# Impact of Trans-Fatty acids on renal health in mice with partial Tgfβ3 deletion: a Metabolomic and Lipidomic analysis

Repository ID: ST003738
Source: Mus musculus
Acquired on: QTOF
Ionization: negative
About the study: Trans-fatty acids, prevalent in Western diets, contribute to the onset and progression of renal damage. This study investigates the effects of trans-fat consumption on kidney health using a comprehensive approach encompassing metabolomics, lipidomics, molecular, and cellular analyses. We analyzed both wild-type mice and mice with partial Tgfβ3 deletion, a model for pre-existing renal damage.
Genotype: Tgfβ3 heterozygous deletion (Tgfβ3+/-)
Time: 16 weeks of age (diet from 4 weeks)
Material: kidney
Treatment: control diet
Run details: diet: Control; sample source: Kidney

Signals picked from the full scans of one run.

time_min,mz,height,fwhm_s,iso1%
30.16,488.831,9.8e2,29,-
30.21,938.932,2.6e3,314,-
30.21,439.887,1.1e3,13,-
30.23,262.862,1.8e3,245,-
30.23,203.941,1.2e3,32,-
30.24,336.875,1.1e3,13,-
30.26,374.986,9.6e2,63,-
30.28,135.911,3.6e3,76,-
30.28,322.886,1.1e3,8,-
30.29,94.981,1.2e3,123,-
30.29,150.961,9.5e2,32,-
30.33,442.880,1.1e3,45,-
30.33,796.960,9.5e2,12,-
30.34,301.932,1.0e3,108,-
30.34,456.863,1.0e3,36,-
30.34,139.891,9.7e2,38,-
30.36,190.977,1.0e3,35,-
30.38,140.997,1.3e3,11,-
30.38,116.898,1.0e3,78,-
30.38,165.938,9.5e2,28,-
30.39,202.941,1.7e3,28,-
30.39,192.931,1.4e3,92,-
30.39,163.978,1.1e3,68,-
30.41,294.886,9.6e2,39,-
30.44,233.946,1.7e3,247,-
30.44,129.867,1.3e3,15,-
30.48,362.941,9.8e2,57,-
30.49,182.898,1.1e3,22,-
30.49,308.979,9.9e2,21,-
30.51,229.916,1.1e3,54,-
30.51,256.935,9.7e2,18,-
30.53,270.978,1.1e3,47,-
30.53,774.952,9.6e2,48,-
30.53,312.979,9.6e2,17,-
30.56,200.987,1.2e3,131,-
30.58,289.934,9.7e2,9,-
30.59,135.902,2.3e3,6,-
30.59,974.936,1.0e3,53,-
30.66,178.977,1.3e3,8,-
30.66,324.993,1.1e3,23,-
30.68,321.889,9.6e2,13,-
30.69,202.940,1.8e3,27,-
30.69,263.868,1.2e3,90,-
30.69,188.933,1.1e3,8,-
30.69,153.016,1.1e3,15,-
30.71,392.884,1.4e3,20,-
30.71,322.892,1.1e3,19,-
30.71,128.974,1.1e3,24,-
30.73,143.937,1.2e3,50,-
30.74,128.997,9.8e2,83,-
30.76,152.902,1.0e3,8,-
30.76,388.876,1.0e3,43,-
30.81,328.955,2.0e3,278,-
30.81,429.957,1.1e3,30,-
30.81,247.963,9.6e2,41,-
30.83,118.943,1.2e3,329,-
30.83,329.960,1.1e3,13,-
30.83,312.979,9.6e2,5,-
30.86,365.889,1.1e3,26,-
30.88,461.890,1.2e3,27,-
30.89,307.856,3.5e3,689,-
30.91,86.977,1.2e3,79,-
30.93,442.878,1.0e3,27,-
30.94,474.974,1.1e3,107,-
30.96,373.954,3.6e3,295,-
30.96,202.937,1.7e3,7,-
30.96,93.919,1.5e3,195,-
30.99,322.887,1.3e3,24,-
30.99,217.952,1.2e3,54,-
30.99,216.966,1.2e3,25,-
31.01,163.927,1.3e3,42,-
31.03,180.900,2.4e3,97,-
31.03,61.989,1.8e3,82,-
31.03,160.976,1.6e3,7,-
31.04,309.861,1.3e3,268,-
31.06,191.948,1.8e3,13,-
31.06,172.872,1.4e3,155,-
31.06,524.970,1.3e3,87,-
31.08,312.977,1.2e3,9,-
31.08,1090.936,1.0e3,661,-
31.08,388.877,1.0e3,37,-
31.09,118.980,1.6e3,193,-
31.09,247.963,1.3e3,60,-
31.09,225.026,1.0e3,70,-
31.09,489.913,1.0e3,96,-
31.11,216.970,9.6e2,11,-
31.11,112.932,9.5e2,37,-
31.13,355.029,1.9e3,193,-
31.13,118.897,1.1e3,117,-
31.14,131.952,2.4e3,694,-
31.14,108.990,1.1e3,18,-
31.14,342.885,1.0e3,70,-
31.16,513.964,1.0e3,13,-
31.18,312.976,9.5e2,8,-
31.19,324.993,1.1e3,20,-
31.19,188.932,9.5e2,10,-
31.21,439.916,1.1e3,18,-
31.23,447.973,1.3e3,279,-
31.23,139.891,9.9e2,19,-
31.24,442.880,1.0e3,59,-
